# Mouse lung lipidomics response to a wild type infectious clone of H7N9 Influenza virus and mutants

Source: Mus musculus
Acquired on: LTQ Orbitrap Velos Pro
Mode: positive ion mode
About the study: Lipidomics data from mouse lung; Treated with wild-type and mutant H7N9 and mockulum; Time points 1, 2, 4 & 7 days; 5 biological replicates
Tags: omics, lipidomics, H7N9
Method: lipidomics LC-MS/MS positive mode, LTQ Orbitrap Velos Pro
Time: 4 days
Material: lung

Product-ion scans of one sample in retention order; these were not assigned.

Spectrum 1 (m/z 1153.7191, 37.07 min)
- [1135.448,100]
- [846.759,65]
- [845.696,28]
- [1017.521,21]
- [1111.529,19]
- [925.540,19]
- [840.144,16]
- [684.644,15]
- [520.685,14]
- [844.800,14]
- [996.116,14]
- [975.762,13]
- [1136.244,13]
- [1005.502,13]

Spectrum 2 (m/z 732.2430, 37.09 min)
- [184.003,100]
- [447.096,14]
- [590.515,11]
- [669.148,10]
- [591.544,9]
- [431.153,8]
- [446.093,6]
- [355.098,5]
- [429.119,5]
- [373.081,5]
- [445.155,5]
- [357.160,4]
- [371.066,4]
- [430.085,3]

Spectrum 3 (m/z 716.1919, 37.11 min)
- [653.157,100]
- [637.131,17]
- [505.103,16]
- [371.075,8]
- [698.541,5]
- [575.575,5]
- [579.215,4]
- [489.146,4]
- [355.159,3]
- [415.069,3]
- [699.736,3]
- [431.059,3]
- [618.671,3]
- [671.359,2]

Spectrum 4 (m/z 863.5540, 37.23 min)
- [207.998,100]
- [120.966,24]
- [678.549,22]
- [184.073,21]
- [656.568,20]
- [776.526,14]
- [198.974,10]
- [209.002,9]
- [425.973,6]
- [118.842,5]
- [425.659,5]
- [554.304,5]
- [424.690,5]
- [228.205,5]

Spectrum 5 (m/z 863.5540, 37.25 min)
- [678.647,100]
- [776.583,46]
- [845.618,45]
- [656.614,35]
- [804.487,14]
- [805.651,14]
- [765.761,11]
- [208.024,10]
- [827.801,10]
- [677.576,9]
- [777.602,9]
- [803.687,9]
- [819.407,9]
- [846.754,6]

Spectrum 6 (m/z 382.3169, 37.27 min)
- [103.067,100]
- [175.103,56]
- [364.212,44]
- [337.215,28]
- [365.268,13]
- [322.212,7]
- [346.281,4]
- [324.325,3]
- [336.271,3]
- [263.066,2]
- [270.233,2]
- [283.200,2]

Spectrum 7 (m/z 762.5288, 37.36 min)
- [577.550,100]
- [399.185,17]
- [183.960,14]
- [621.483,13]
- [744.557,13]
- [364.221,3]

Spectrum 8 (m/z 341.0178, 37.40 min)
- [323.260,100]
- [324.915,65]
- [281.249,45]
- [325.958,45]
- [285.219,37]
- [284.311,35]
- [296.230,32]
- [267.237,32]
- [299.218,17]
- [283.203,15]
- [305.358,15]
- [151.146,14]
- [209.157,14]
- [269.101,14]

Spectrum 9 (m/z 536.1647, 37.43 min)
- [299.062,100]
- [281.051,83]
- [149.045,60]
- [415.037,50]
- [344.976,24]
- [359.029,17]
- [221.085,12]
- [223.064,11]
- [341.018,11]
- [167.055,11]
- [326.966,7]
- [239.095,6]
- [147.066,5]
- [225.043,4]

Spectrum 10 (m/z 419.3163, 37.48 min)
- [275.047,100]
- [127.068,46]
- [148.969,21]
- [293.121,19]
- [85.093,12]
- [289.035,10]
- [261.176,9]
- [141.081,5]
- [401.419,4]
- [113.077,3]
- [279.189,2]
- [273.697,2]

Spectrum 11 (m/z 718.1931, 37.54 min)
- [655.134,100]
- [507.079,16]
- [533.568,8]
- [639.153,7]
- [184.038,7]
- [700.625,7]
- [699.688,4]
- [581.201,4]
- [654.339,4]
- [577.639,4]
- [373.208,4]
- [357.128,3]
- [673.288,3]
- [506.119,3]

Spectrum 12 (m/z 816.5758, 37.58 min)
- [631.608,100]
- [799.555,28]
- [798.623,23]
- [505.244,20]
- [184.005,19]
- [433.229,19]
- [630.615,7]
- [645.509,7]
- [675.560,6]
- [632.305,6]
- [629.579,5]
- [487.347,4]
- [599.637,4]
- [313.236,4]

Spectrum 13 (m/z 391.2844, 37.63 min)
- [279.068,100]
- [148.939,94]
- [113.072,37]
- [166.955,22]
- [261.082,16]
- [71.092,11]
- [373.185,8]

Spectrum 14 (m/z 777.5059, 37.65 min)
- [313.274,100]
- [184.073,98]
- [385.273,30]
- [311.237,30]
- [293.226,18]
- [185.077,14]
- [269.227,7]
- [155.010,7]
- [777.503,7]
- [227.180,5]
- [283.241,4]
- [129.055,4]
- [367.261,4]
- [449.269,4]

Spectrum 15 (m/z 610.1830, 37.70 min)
- [355.070,100]
- [285.010,38]
- [221.084,32]
- [299.062,24]
- [149.045,21]
- [281.051,19]
- [400.985,15]
- [239.095,13]
- [415.036,11]
- [418.994,7]
- [344.976,7]
- [267.000,6]
- [167.056,4]
- [225.043,3]

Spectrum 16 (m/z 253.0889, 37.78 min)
- [235.106,100]
- [195.063,77]
- [210.970,50]
- [217.182,29]
- [193.177,21]
- [207.081,11]
- [179.092,9]
- [235.948,7]
- [211.852,7]
- [177.064,7]
- [197.043,7]
- [169.018,6]
- [136.923,5]
- [111.121,5]

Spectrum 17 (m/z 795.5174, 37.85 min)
- [184.073,100]
- [313.274,47]
- [385.274,35]
- [311.236,19]
- [185.077,10]
- [425.063,9]
- [293.225,9]
- [612.482,7]
- [195.003,7]
- [465.244,6]
- [403.280,5]
- [736.471,5]
- [406.836,5]
- [532.080,5]

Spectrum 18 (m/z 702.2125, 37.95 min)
- [684.652,100]
- [561.584,47]
- [667.007,47]
- [364.300,44]
- [683.914,39]
- [685.579,34]
- [429.266,33]
- [604.537,31]
- [184.075,24]
- [517.507,24]
- [445.313,23]
- [615.452,22]
- [639.686,20]
- [371.156,17]

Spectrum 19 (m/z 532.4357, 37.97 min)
- [487.348,100]
- [433.400,74]
- [514.553,48]
- [515.453,40]
- [431.216,13]
- [458.131,12]
- [469.337,11]
- [451.368,10]
- [429.292,9]
- [488.485,8]
- [523.779,7]
- [474.357,7]
- [341.174,7]
- [497.288,7]

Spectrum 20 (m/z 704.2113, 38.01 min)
- [183.967,100]
- [686.533,64]
- [563.506,34]
- [644.745,33]
- [185.000,20]
- [687.437,15]
- [668.335,15]
- [519.458,13]
- [685.836,13]
- [661.645,11]
- [615.646,10]
- [606.484,9]
- [632.790,8]
- [669.151,8]

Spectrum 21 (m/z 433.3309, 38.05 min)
- [275.043,100]
- [127.055,84]
- [289.048,84]
- [141.061,83]
- [293.118,52]
- [307.132,46]
- [85.090,40]
- [99.108,22]
- [320.869,9]
- [149.028,8]
- [322.916,5]
- [167.064,4]
- [415.344,4]

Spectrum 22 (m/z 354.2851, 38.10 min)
- [103.025,100]
- [175.050,70]
- [337.230,32]
- [266.960,8]
- [336.377,8]
- [309.182,4]

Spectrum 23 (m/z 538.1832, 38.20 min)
- [521.076,100]
- [505.123,33]
- [429.151,12]
- [282.978,10]
- [281.017,8]
- [355.028,8]
- [493.432,6]
- [282.013,4]
- [519.575,3]
- [371.116,3]
- [475.368,3]
- [430.946,3]
- [357.134,2]
- [522.019,2]

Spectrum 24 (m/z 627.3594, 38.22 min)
- [341.255,100]
- [194.954,15]
- [609.500,9]
- [269.238,8]
- [342.247,6]
- [564.546,5]
- [343.225,5]
- [553.299,5]
- [567.425,4]
- [569.273,4]
- [551.283,3]
- [203.119,3]
- [371.213,3]
- [339.259,3]

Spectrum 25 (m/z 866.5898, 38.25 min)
- [681.667,100]
- [385.253,88]
- [339.258,74]
- [848.610,28]
- [803.586,26]
- [509.156,25]
- [510.364,21]
- [464.202,18]
- [463.260,18]
- [580.552,16]
- [728.501,15]
- [785.598,15]
- [779.640,13]
- [582.323,10]

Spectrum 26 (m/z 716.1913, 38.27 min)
- [653.155,100]
- [575.624,31]
- [698.495,28]
- [545.483,15]
- [505.240,15]
- [476.285,14]
- [618.675,14]
- [531.448,13]
- [699.749,11]
- [697.753,10]
- [637.226,8]
- [184.102,8]
- [579.298,8]
- [498.358,7]

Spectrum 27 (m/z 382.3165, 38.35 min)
- [103.059,100]
- [175.060,47]
- [364.323,33]
- [337.254,19]
- [365.258,13]
- [347.266,6]
- [322.194,5]
- [324.315,3]
- [281.192,3]
- [346.249,2]
- [340.330,2]
- [294.237,2]
- [339.174,2]
- [319.382,2]

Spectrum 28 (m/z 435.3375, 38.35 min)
- [98.984,100]
- [210.950,17]
- [149.023,14]
- [150.027,13]
- [212.947,7]
- [208.953,7]
- [109.101,5]
- [123.117,4]
- [95.086,3]
- [284.329,2]
- [151.148,2]
- [123.078,2]
- [195.933,2]
- [329.246,2]

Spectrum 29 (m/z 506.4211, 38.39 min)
- [461.298,100]
- [488.436,25]
- [443.265,13]
- [489.311,11]
- [490.024,10]
- [155.107,10]
- [282.995,8]
- [282.071,8]
- [448.251,7]
- [419.232,7]
- [283.983,7]
- [425.190,6]
- [462.495,6]
- [487.788,5]

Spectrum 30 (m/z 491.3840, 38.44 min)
- [446.341,100]
- [473.386,60]
- [402.964,43]
- [445.340,28]
- [474.388,25]
- [435.179,17]
- [404.113,16]
- [417.140,15]
- [482.976,10]
- [401.017,9]
- [428.358,8]
- [447.262,8]
- [329.257,7]
- [463.468,6]

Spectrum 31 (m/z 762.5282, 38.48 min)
- [577.595,100]
- [184.065,17]
- [744.568,11]
- [399.268,10]
- [621.575,5]
- [745.659,2]

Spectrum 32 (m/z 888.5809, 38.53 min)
- [703.677,100]
- [870.617,68]
- [801.615,46]
- [455.413,37]
- [456.474,33]
- [852.540,23]
- [800.544,19]
- [814.586,18]
- [856.767,17]
- [790.701,17]
- [830.617,16]
- [857.709,14]
- [628.347,14]
- [704.503,12]

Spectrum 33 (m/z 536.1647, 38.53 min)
- [299.062,100]
- [281.051,78]
- [149.045,63]
- [415.037,35]
- [344.976,28]
- [359.028,14]
- [221.084,12]
- [167.055,12]
- [223.063,11]
- [341.018,10]
- [326.966,7]
- [147.066,6]
- [225.043,5]
- [239.095,5]

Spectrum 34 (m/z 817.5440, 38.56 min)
- [184.073,100]
- [505.232,30]
- [433.233,24]
- [313.274,10]
- [487.221,10]
- [185.077,10]
- [195.003,9]
- [415.222,8]
- [385.274,4]
- [632.569,3]
- [600.512,3]
- [425.266,3]
- [407.257,3]
- [176.993,3]

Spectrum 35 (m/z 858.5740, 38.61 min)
- [207.998,100]
- [771.489,63]
- [184.073,44]
- [673.517,39]
- [651.536,23]
- [120.966,15]
- [487.218,8]
- [110.021,6]
- [465.234,5]
- [95.086,3]
- [131.085,3]
- [91.055,3]
- [121.103,3]
- [109.931,3]

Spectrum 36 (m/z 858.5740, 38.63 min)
- [673.585,100]
- [771.552,74]
- [840.666,31]
- [651.631,16]
- [208.012,12]
- [672.592,8]
- [655.670,7]
- [822.593,6]
- [841.687,6]
- [760.706,5]
- [798.689,5]
- [826.753,5]
- [770.646,4]
- [808.653,4]

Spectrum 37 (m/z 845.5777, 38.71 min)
- [219.174,100]
- [184.073,86]
- [506.236,23]
- [507.236,17]
- [185.077,13]
- [217.158,11]
- [346.177,11]
- [505.232,10]
- [460.252,9]
- [459.248,9]
- [260.163,8]
- [120.966,8]
- [662.478,8]
- [222.013,7]

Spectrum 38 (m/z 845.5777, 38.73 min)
- [564.324,100]
- [632.283,65]
- [219.075,35]
- [660.670,25]
- [827.587,21]
- [346.127,15]
- [506.240,11]
- [507.284,10]
- [217.083,10]
- [782.565,7]
- [576.267,7]
- [508.166,4]
- [505.229,4]
- [659.700,4]

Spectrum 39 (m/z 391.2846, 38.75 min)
- [148.960,100]
- [279.094,96]
- [113.093,33]
- [166.958,21]
- [261.018,20]
- [71.092,13]
- [373.329,7]
- [391.288,4]
- [259.982,2]
- [333.113,2]

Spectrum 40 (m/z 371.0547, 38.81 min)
- [328.922,100]
- [355.032,60]
- [259.120,28]
- [353.062,27]
- [194.947,25]
- [294.973,15]
- [310.975,12]
- [128.939,10]
- [146.985,10]
- [241.115,10]
- [326.228,3]
- [329.863,3]
- [237.110,3]
- [325.279,3]

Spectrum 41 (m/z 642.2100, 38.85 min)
- [355.070,100]
- [237.079,43]
- [285.010,26]
- [299.062,20]
- [223.063,15]
- [359.029,15]
- [281.051,14]
- [341.018,14]
- [429.089,7]
- [149.045,6]
- [266.998,5]
- [221.085,5]
- [371.102,5]
- [225.043,4]

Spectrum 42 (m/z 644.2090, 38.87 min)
- [357.067,100]
- [355.070,64]
- [237.079,48]
- [356.070,47]
- [239.076,31]
- [285.009,29]
- [361.027,23]
- [281.050,20]
- [223.063,17]
- [299.061,16]
- [301.058,13]
- [287.007,12]
- [283.047,11]
- [360.029,10]

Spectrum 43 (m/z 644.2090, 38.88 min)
- [595.170,100]
- [373.104,31]
- [447.126,21]
- [609.223,19]
- [371.077,17]
- [357.069,16]
- [594.326,13]
- [355.068,12]
- [372.120,11]
- [356.076,10]
- [223.044,10]
- [579.208,7]
- [445.124,6]
- [225.103,5]

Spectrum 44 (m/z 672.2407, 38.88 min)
- [595.083,100]
- [357.103,53]
- [373.114,49]
- [355.097,30]
- [371.142,28]
- [447.152,26]
- [356.092,23]
- [609.196,21]
- [372.121,16]
- [579.250,9]
- [446.256,8]
- [445.137,8]
- [223.102,7]
- [593.700,6]

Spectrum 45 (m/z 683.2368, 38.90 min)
- [638.412,100]
- [665.569,94]
- [664.572,69]
- [619.546,48]
- [637.538,46]
- [498.576,43]
- [624.452,41]
- [503.563,29]
- [623.456,29]
- [553.421,28]
- [264.270,28]
- [502.502,26]
- [585.578,25]
- [519.365,24]

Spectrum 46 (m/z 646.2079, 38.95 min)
- [597.018,100]
- [373.037,20]
- [357.000,18]
- [611.150,15]
- [375.043,14]
- [449.068,14]
- [359.015,10]
- [447.079,9]
- [374.042,9]
- [358.008,7]
- [448.092,6]
- [372.068,5]
- [581.141,4]
- [223.011,4]

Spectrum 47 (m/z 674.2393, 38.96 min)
- [597.020,100]
- [357.018,42]
- [373.129,32]
- [359.032,26]
- [375.056,24]
- [449.184,23]
- [374.084,20]
- [358.111,17]
- [611.185,16]
- [356.081,13]
- [447.151,12]
- [448.100,11]
- [581.113,8]
- [372.085,8]

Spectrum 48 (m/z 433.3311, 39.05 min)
- [289.051,100]
- [275.120,82]
- [141.079,59]
- [127.058,57]
- [85.117,27]
- [293.126,23]
- [307.126,20]
- [99.072,15]
- [148.954,8]
- [322.891,3]
- [320.979,3]

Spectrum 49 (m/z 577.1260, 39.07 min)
- [355.099,100]
- [221.033,99]
- [415.011,65]
- [281.031,62]
- [559.513,36]
- [489.086,33]
- [558.692,28]
- [517.381,15]
- [503.319,11]
- [295.153,10]
- [239.283,9]
- [265.272,9]
- [532.457,9]
- [313.343,8]

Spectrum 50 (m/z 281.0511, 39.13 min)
- [263.266,100]
- [245.186,17]
- [235.200,12]
- [239.238,11]
- [207.060,10]
- [221.236,8]
- [165.120,7]
- [137.097,6]
- [123.080,6]
- [223.141,6]
- [111.075,6]
- [169.077,5]
- [105.090,5]
- [141.127,5]

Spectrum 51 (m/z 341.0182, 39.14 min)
- [325.019,100]
- [325.993,49]
- [323.213,46]
- [281.172,36]
- [284.952,23]
- [305.210,18]
- [322.258,16]
- [267.201,14]
- [296.069,12]
- [299.229,10]
- [266.305,8]
- [297.241,8]
- [97.070,7]
- [283.085,7]

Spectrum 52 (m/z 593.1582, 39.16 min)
- [355.060,100]
- [575.517,26]
- [371.053,17]
- [574.583,10]
- [577.229,10]
- [195.044,8]
- [535.405,8]
- [446.162,7]
- [489.133,6]
- [532.523,6]
- [584.707,6]
- [533.453,5]
- [280.990,5]
- [547.425,5]

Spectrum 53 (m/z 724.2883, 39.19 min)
- [706.649,100]
- [364.332,76]
- [705.635,48]
- [365.360,46]
- [626.500,45]
- [539.385,42]
- [361.273,38]
- [593.351,37]
- [679.601,35]
- [583.632,29]
- [707.532,27]
- [360.304,24]
- [643.384,22]
- [650.531,17]

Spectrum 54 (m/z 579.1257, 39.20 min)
- [563.009,100]
- [357.034,80]
- [220.943,72]
- [417.081,41]
- [355.008,36]
- [356.080,26]
- [222.019,26]
- [223.062,23]
- [561.583,22]
- [491.127,21]
- [281.093,18]
- [560.789,17]
- [283.060,17]
- [282.080,15]

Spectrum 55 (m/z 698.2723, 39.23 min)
- [364.269,100]
- [680.506,94]
- [600.723,32]
- [335.303,30]
- [639.531,28]
- [653.437,26]
- [635.565,25]
- [513.616,21]
- [505.206,18]
- [557.475,17]
- [295.218,17]
- [533.240,15]
- [371.292,14]
- [638.560,13]

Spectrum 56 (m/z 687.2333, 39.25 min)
- [610.145,100]
- [431.174,90]
- [669.673,80]
- [578.246,76]
- [432.079,71]
- [430.059,71]
- [652.178,53]
- [429.139,46]
- [237.077,41]
- [668.832,40]
- [589.503,32]
- [344.035,31]
- [446.098,29]
- [355.240,28]

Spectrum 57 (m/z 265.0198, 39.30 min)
- [247.202,100]
- [207.150,16]
- [205.148,15]
- [221.215,13]
- [223.174,13]
- [137.085,13]
- [247.950,10]
- [191.189,10]
- [220.110,10]
- [149.085,9]
- [121.030,8]
- [171.210,8]
- [155.115,8]
- [209.183,7]

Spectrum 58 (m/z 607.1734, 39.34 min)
- [163.061,100]
- [237.079,57]
- [299.062,27]
- [181.071,24]
- [311.098,22]
- [281.051,20]
- [225.043,20]
- [149.045,18]
- [221.084,8]
- [241.038,6]
- [359.029,6]
- [239.095,4]
- [355.070,4]
- [385.116,4]

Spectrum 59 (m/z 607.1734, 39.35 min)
- [237.042,100]
- [385.059,94]
- [163.002,80]
- [311.039,79]
- [132.957,8]
- [206.962,5]
- [281.027,4]
- [589.448,4]
- [355.053,3]
- [429.094,3]
- [311.926,3]
- [588.444,3]
- [503.140,3]
- [267.315,2]

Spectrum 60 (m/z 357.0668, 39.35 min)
- [357.068,100]
- [287.007,38]
- [285.010,10]
- [268.996,7]
- [286.010,6]
- [270.975,2]
- [266.999,2]
- [341.037,2]
- [267.999,1]

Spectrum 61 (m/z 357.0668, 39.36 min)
- [268.978,100]
- [266.966,19]
- [267.923,10]
- [245.179,8]
- [341.070,6]
- [269.827,6]
- [287.089,5]
- [114.970,4]
- [339.268,4]
- [298.981,2]
- [227.279,2]
- [270.841,2]

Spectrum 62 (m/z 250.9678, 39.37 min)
- [233.191,100]
- [174.979,58]
- [193.183,30]
- [117.159,22]
- [153.197,19]
- [215.174,13]
- [204.118,13]
- [181.222,12]
- [205.177,12]
- [223.099,12]
- [210.048,10]
- [163.161,9]
- [166.031,9]
- [135.069,8]

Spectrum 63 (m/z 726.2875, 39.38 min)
- [585.480,100]
- [184.012,55]
- [667.642,15]
- [363.311,13]
- [628.629,12]
- [341.317,11]
- [681.661,11]
- [708.599,11]
- [666.725,8]
- [364.320,8]
- [627.626,6]
- [645.445,6]
- [227.184,5]
- [595.233,4]

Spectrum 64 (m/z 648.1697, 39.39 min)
- [599.122,100]
- [613.210,18]
- [375.044,17]
- [359.123,14]
- [449.116,13]
- [373.180,13]
- [374.137,11]
- [357.147,9]
- [377.208,8]
- [451.164,8]
- [361.039,8]
- [630.611,8]
- [358.118,7]
- [225.090,7]

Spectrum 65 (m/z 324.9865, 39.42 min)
- [307.180,100]
- [306.315,25]
- [279.205,25]
- [265.302,22]
- [289.311,22]
- [280.136,15]
- [151.002,13]
- [207.212,13]
- [247.132,12]
- [165.111,12]
- [308.178,11]
- [282.143,11]
- [267.288,10]
- [225.097,10]

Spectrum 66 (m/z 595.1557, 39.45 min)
- [577.518,100]
- [576.521,82]
- [357.095,81]
- [355.063,36]
- [549.400,32]
- [356.088,27]
- [550.527,26]
- [579.165,19]
- [183.993,16]
- [578.347,14]
- [372.427,12]
- [535.046,11]
- [563.278,11]
- [537.407,10]

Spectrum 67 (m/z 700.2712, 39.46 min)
- [682.092,100]
- [184.080,81]
- [683.242,68]
- [595.369,54]
- [371.274,38]
- [236.979,38]
- [505.288,35]
- [491.046,31]
- [559.598,30]
- [355.137,28]
- [664.404,27]
- [563.233,26]
- [665.489,24]
- [655.517,23]

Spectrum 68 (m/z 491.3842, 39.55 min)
- [446.345,100]
- [402.997,28]
- [473.374,19]
- [445.527,14]
- [401.078,7]
- [431.481,6]
- [402.108,6]
- [404.028,6]
- [474.342,5]
- [482.979,4]
- [447.194,3]
- [433.429,3]
- [307.234,2]
- [417.212,2]

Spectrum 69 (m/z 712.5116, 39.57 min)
- [576.636,100]
- [394.272,38]
- [393.078,34]
- [649.514,24]
- [694.542,24]
- [375.161,23]
- [631.535,23]
- [302.241,22]
- [449.341,21]
- [571.484,20]
- [502.546,19]
- [264.202,19]
- [154.945,17]
- [263.205,17]

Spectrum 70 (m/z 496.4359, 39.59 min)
- [451.430,100]
- [478.386,44]
- [479.472,37]
- [135.055,18]
- [419.453,18]
- [433.275,18]
- [184.123,17]
- [240.228,16]
- [239.183,12]
- [436.252,8]
- [460.406,7]
- [488.019,5]
- [461.464,5]
- [438.433,5]

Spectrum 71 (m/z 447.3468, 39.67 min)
- [289.072,100]
- [141.053,73]
- [431.100,73]
- [307.179,70]
- [99.092,15]
- [429.319,11]
- [430.362,6]
- [149.051,5]
- [343.011,4]
- [166.981,3]
- [432.006,3]
- [387.325,2]
- [342.171,2]

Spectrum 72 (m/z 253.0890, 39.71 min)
- [235.108,100]
- [210.970,88]
- [195.077,59]
- [217.197,25]
- [193.105,20]
- [207.242,12]
- [197.054,10]
- [137.166,8]
- [123.053,7]
- [169.027,7]
- [109.081,5]
- [225.174,5]
- [191.134,4]
- [210.183,4]

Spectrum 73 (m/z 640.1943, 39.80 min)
- [281.056,100]
- [297.041,89]
- [594.943,84]
- [355.073,42]
- [299.016,39]
- [373.047,19]
- [371.103,14]
- [577.352,13]
- [622.460,12]
- [445.145,7]
- [593.256,7]
- [595.564,6]
- [505.203,5]
- [281.802,5]

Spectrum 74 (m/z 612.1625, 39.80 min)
- [357.068,100]
- [355.070,71]
- [356.070,42]
- [285.009,33]
- [149.045,31]
- [299.062,27]
- [221.085,24]
- [281.052,21]
- [402.981,19]
- [287.007,17]
- [239.095,15]
- [283.048,14]
- [301.059,12]
- [223.080,12]

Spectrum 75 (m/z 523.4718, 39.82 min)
- [523.468,100]
- [211.103,33]
- [239.149,30]
- [123.024,8]
- [505.372,8]
- [137.068,6]
- [109.027,5]
- [221.193,3]
- [463.355,3]
- [506.342,3]
- [267.214,2]
- [150.992,2]
- [111.100,2]
- [212.058,2]

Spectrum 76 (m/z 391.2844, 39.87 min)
- [279.117,100]
- [148.984,93]
- [113.075,34]
- [261.025,26]
- [166.985,20]
- [71.099,11]
- [373.297,7]
- [279.822,2]
- [346.218,2]

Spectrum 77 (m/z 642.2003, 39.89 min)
- [355.070,100]
- [237.079,45]
- [285.009,28]
- [299.061,25]
- [281.051,24]
- [359.029,17]
- [223.063,13]
- [341.018,8]
- [149.045,7]
- [225.043,5]
- [371.101,5]
- [429.087,4]
- [297.082,4]
- [311.101,4]

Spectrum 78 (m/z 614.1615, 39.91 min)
- [597.192,100]
- [299.147,36]
- [596.554,32]
- [297.025,28]
- [281.087,19]
- [298.072,16]
- [283.122,16]
- [357.093,14]
- [282.085,11]
- [301.087,10]
- [595.607,8]
- [355.205,8]
- [300.172,7]
- [375.083,6]

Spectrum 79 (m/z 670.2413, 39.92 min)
- [593.097,100]
- [355.053,97]
- [371.058,80]
- [445.123,44]
- [607.282,20]
- [625.460,17]
- [222.996,17]
- [577.100,11]
- [606.642,8]
- [207.006,8]
- [429.144,6]
- [624.493,5]
- [591.848,5]
- [652.500,4]

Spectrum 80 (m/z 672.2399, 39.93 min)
- [595.044,100]
- [357.015,55]
- [373.070,41]
- [447.121,41]
- [355.060,32]
- [609.124,30]
- [371.079,30]
- [356.095,27]
- [372.057,18]
- [223.064,10]
- [445.141,9]
- [593.807,9]
- [579.207,8]
- [654.470,8]

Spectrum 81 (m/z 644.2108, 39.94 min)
- [595.055,100]
- [373.104,26]
- [357.154,20]
- [447.113,19]
- [609.201,17]
- [371.191,15]
- [372.102,10]
- [355.146,9]
- [356.077,8]
- [223.006,8]
- [599.190,6]
- [446.142,6]
- [579.126,6]
- [445.155,5]

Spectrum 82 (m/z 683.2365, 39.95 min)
- [638.424,100]
- [665.599,92]
- [364.273,68]
- [606.461,52]
- [664.486,47]
- [498.364,39]
- [429.119,39]
- [625.571,38]
- [365.299,34]
- [619.641,29]
- [584.697,26]
- [623.268,23]
- [620.602,23]
- [637.454,19]

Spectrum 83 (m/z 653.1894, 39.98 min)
- [635.483,100]
- [636.994,85]
- [634.580,30]
- [595.499,28]
- [468.417,28]
- [342.344,21]
- [597.255,21]
- [608.489,20]
- [607.415,20]
- [369.263,19]
- [341.334,18]
- [590.385,15]
- [297.252,12]
- [415.207,11]

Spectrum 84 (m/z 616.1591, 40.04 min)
- [598.946,100]
- [283.002,15]
- [299.096,12]
- [301.058,12]
- [597.403,10]
- [300.116,8]
- [599.720,7]
- [297.087,6]
- [357.104,5]
- [359.087,5]
- [303.169,5]
- [571.325,5]
- [607.572,5]
- [281.041,5]

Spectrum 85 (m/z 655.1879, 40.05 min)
- [637.427,100]
- [638.336,64]
- [550.214,53]
- [623.479,53]
- [341.202,45]
- [595.279,44]
- [592.600,42]
- [639.159,40]
- [504.316,38]
- [490.084,37]
- [610.540,35]
- [371.382,34]
- [567.312,34]
- [597.379,29]

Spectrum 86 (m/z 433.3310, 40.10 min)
- [275.056,100]
- [289.072,96]
- [141.079,52]
- [127.040,49]
- [85.074,25]
- [148.979,15]
- [307.144,14]
- [293.051,14]
- [99.078,11]
- [320.880,5]
- [322.961,3]

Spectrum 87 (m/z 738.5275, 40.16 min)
- [597.452,100]
- [375.321,71]
- [720.478,68]
- [693.437,33]
- [675.603,23]
- [553.489,22]
- [721.412,21]
- [364.316,11]
- [702.487,11]
- [198.971,9]
- [665.805,8]
- [301.216,8]
- [184.967,7]
- [551.984,7]

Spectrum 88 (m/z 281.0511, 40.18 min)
- [263.171,100]
- [235.189,13]
- [193.226,10]
- [167.067,8]
- [205.104,7]
- [253.208,7]
- [245.204,6]
- [239.199,6]
- [179.154,5]
- [223.194,4]
- [264.234,4]
- [151.027,4]
- [165.183,4]
- [163.041,4]

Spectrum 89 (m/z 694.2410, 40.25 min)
- [621.436,100]
- [631.570,48]
- [649.552,36]
- [551.579,31]
- [676.522,28]
- [509.515,24]
- [675.639,20]
- [648.560,12]
- [613.634,11]
- [636.474,11]
- [595.394,10]
- [599.493,9]
- [505.292,8]
- [634.235,8]

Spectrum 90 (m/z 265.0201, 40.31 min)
- [247.158,100]
- [123.084,14]
- [229.175,12]
- [223.097,11]
- [149.112,9]
- [207.110,9]
- [219.219,8]
- [248.125,7]
- [237.135,6]
- [206.088,6]
- [201.108,4]
- [183.123,4]
- [131.069,4]
- [125.162,3]

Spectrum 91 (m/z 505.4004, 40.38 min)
- [487.511,100]
- [488.875,99]
- [460.376,96]
- [283.067,53]
- [417.128,47]
- [281.123,40]
- [282.079,38]
- [445.395,19]
- [447.443,18]
- [375.069,18]
- [496.934,17]
- [401.155,16]
- [459.256,15]
- [469.522,13]
